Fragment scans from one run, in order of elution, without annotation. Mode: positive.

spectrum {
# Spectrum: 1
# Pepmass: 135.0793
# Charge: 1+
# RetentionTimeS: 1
Ion m/z	Relative
68.038	2
81.045	2
83.025	3
84.033	13
93.045	100
94.053	85
95.061	2
107.050	1
109.040	1
135.079	63
}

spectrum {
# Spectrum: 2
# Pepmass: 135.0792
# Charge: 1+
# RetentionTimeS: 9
Ion m/z	Relative
68.038	2
83.025	3
84.033	11
93.045	100
94.053	81
95.061	2
107.050	1
135.079	65
}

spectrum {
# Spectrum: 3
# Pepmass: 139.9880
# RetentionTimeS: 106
Ion m/z	Relative
56.966	16
57.936	8
70.943	6
74.097	100
88.953	4
111.969	8
114.089	14
116.972	46
129.979	10
139.988	3
}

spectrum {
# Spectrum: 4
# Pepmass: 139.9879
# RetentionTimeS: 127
Ion m/z	Relative
56.966	6
57.936	4
70.942	2
74.097	100
88.953	2
111.969	3
114.089	14
116.972	24
129.979	3
139.987	1
}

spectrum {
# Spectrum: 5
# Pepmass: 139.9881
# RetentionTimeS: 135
Ion m/z	Relative
56.966	6
57.936	4
70.943	2
74.097	100
82.063	1
111.969	2
114.089	14
116.972	23
129.979	3
139.988	1
}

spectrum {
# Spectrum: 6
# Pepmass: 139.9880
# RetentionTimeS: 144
Ion m/z	Relative
56.966	4
57.936	3
74.097	100
111.969	2
114.089	15
116.972	17
129.979	2
}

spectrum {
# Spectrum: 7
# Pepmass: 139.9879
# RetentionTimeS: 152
Ion m/z	Relative
56.966	4
57.936	4
70.943	1
74.097	100
111.969	2
114.089	14
116.972	22
129.979	3
}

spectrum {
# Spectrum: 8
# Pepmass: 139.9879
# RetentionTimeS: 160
Ion m/z	Relative
56.966	6
57.936	5
74.097	100
111.969	2
114.089	13
116.972	25
129.979	2
}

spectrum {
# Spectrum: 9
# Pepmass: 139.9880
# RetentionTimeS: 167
Ion m/z	Relative
56.966	4
57.936	4
74.097	100
80.995	1
111.969	1
114.089	13
116.972	20
129.979	1
}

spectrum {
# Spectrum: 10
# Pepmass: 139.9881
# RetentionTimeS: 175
Ion m/z	Relative
56.966	6
57.936	5
58.066	1
74.097	100
98.985	1
111.969	2
114.089	17
116.972	26
129.979	2
139.988	1
}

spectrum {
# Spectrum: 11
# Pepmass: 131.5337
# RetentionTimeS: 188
Ion m/z	Relative
56.966	6
60.045	5
87.005	5
88.005	68
88.024	19
97.010	100
106.015	11
115.964	19
116.972	8
122.019	7
}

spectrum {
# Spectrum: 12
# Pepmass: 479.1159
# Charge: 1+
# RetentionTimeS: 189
Ion m/z	Relative
95.049	3
100.857	3
145.089	3
225.043	6
236.834	3
341.106	16
397.134	17
433.109	5
443.141	5
479.115	100
}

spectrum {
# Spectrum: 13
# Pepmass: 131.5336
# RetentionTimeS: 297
Ion m/z	Relative
57.936	2
78.999	3
86.097	2
88.005	75
97.010	100
100.015	2
106.015	11
111.020	4
115.964	21
116.972	8
}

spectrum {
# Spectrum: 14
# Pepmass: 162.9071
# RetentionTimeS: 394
Ion m/z	Relative
56.889	28
57.071	45
59.968	31
63.884	29
84.869	30
89.060	50
99.066	33
122.072	61
133.028	100
135.044	91
}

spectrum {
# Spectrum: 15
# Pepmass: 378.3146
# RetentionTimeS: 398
Ion m/z	Relative
58.309	4
64.524	5
89.060	14
110.232	6
151.097	17
167.495	6
185.738	6
285.359	6
378.315	100
}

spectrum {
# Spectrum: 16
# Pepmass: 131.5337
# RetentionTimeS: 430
Ion m/z	Relative
62.930	23
85.077	6
88.005	79
97.010	100
100.076	4
106.015	14
111.020	5
115.964	24
116.972	10
121.966	19
}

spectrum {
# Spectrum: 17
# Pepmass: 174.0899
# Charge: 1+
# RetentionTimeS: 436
Ion m/z	Relative
65.027	11
92.038	70
106.053	14
107.048	7
132.056	4
132.081	9
133.064	56
147.080	6
159.105	3
174.091	100
}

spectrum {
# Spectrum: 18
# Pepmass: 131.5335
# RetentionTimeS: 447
Ion m/z	Relative
62.930	17
78.999	2
85.077	8
88.005	66
97.010	100
100.014	3
106.015	12
115.964	23
116.972	8
121.966	15
}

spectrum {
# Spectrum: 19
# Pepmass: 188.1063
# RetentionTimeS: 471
Ion m/z	Relative
65.027	19
106.053	100
107.061	29
121.967	13
123.965	69
123.982	21
146.981	13
147.067	19
147.079	59
165.009	75
}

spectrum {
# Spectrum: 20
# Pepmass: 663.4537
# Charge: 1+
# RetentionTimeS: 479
Ion m/z	Relative
57.071	33
74.019	6
327.078	62
383.141	46
439.203	57
495.265	100
551.326	24
607.394	42
658.979	7
663.455	55
}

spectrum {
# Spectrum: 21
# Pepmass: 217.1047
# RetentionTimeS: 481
Ion m/z	Relative
60.056	5
110.072	6
111.079	7
133.076	4
158.072	5
175.098	12
176.093	5
177.101	5
200.106	10
217.104	100
}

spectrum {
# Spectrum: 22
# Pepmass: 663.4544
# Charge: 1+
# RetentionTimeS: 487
Ion m/z	Relative
57.071	46
212.951	5
251.047	5
327.078	89
383.141	62
439.203	71
495.266	100
551.330	31
607.392	49
663.456	66
}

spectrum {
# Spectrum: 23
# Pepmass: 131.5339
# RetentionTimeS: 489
Ion m/z	Relative
62.930	20
85.077	14
88.005	76
88.013	17
91.030	88
97.010	100
97.018	14
106.016	11
115.965	23
121.966	18
}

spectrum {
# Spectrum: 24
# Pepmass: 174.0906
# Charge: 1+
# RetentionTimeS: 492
Ion m/z	Relative
65.027	9
92.038	65
106.053	12
107.048	3
111.056	2
132.056	4
133.064	52
134.072	2
147.080	10
174.090	100
}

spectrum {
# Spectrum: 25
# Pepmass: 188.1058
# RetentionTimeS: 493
Ion m/z	Relative
65.027	22
106.053	100
107.061	36
121.967	9
123.965	28
123.982	17
146.998	9
147.067	18
147.079	65
165.008	58
}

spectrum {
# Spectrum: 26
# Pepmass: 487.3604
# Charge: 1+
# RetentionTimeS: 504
Ion m/z	Relative
90.977	96
220.935	25
232.928	8
250.938	8
282.904	13
288.923	26
298.877	9
350.893	26
418.880	15
487.361	100
}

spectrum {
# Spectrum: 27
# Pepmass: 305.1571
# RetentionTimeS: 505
Ion m/z	Relative
57.936	10
84.960	49
167.886	11
202.900	11
228.879	18
240.878	14
253.882	11
258.888	100
276.894	12
305.157	47
}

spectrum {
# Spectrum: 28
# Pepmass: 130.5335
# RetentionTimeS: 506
Ion m/z	Relative
72.938	3
77.999	4
87.005	100
90.948	2
96.010	14
99.014	2
108.959	1
110.020	1
113.964	28
}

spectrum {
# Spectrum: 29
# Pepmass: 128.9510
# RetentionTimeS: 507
Ion m/z	Relative
58.066	2
70.943	2
77.002	4
85.007	14
86.007	100
94.013	4
95.012	22
111.969	23
112.100	10
123.966	3
}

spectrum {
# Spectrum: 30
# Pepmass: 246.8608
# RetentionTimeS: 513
Ion m/z	Relative
84.960	4
172.017	5
180.888	10
188.048	4
190.063	9
208.883	12
219.068	5
219.090	100
223.918	5
226.893	48
}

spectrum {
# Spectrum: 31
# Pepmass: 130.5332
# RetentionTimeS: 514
Ion m/z	Relative
71.930	3
72.938	3
77.999	4
87.004	100
89.940	2
90.948	2
96.010	17
107.951	2
113.964	27
125.961	4
}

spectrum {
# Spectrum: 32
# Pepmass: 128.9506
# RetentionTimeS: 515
Ion m/z	Relative
69.935	7
70.942	3
77.002	5
86.007	100
88.953	2
95.012	23
105.955	5
111.968	20
112.099	5
123.966	14
}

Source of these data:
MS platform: Orbitrap
Sample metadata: run type: pooled QC
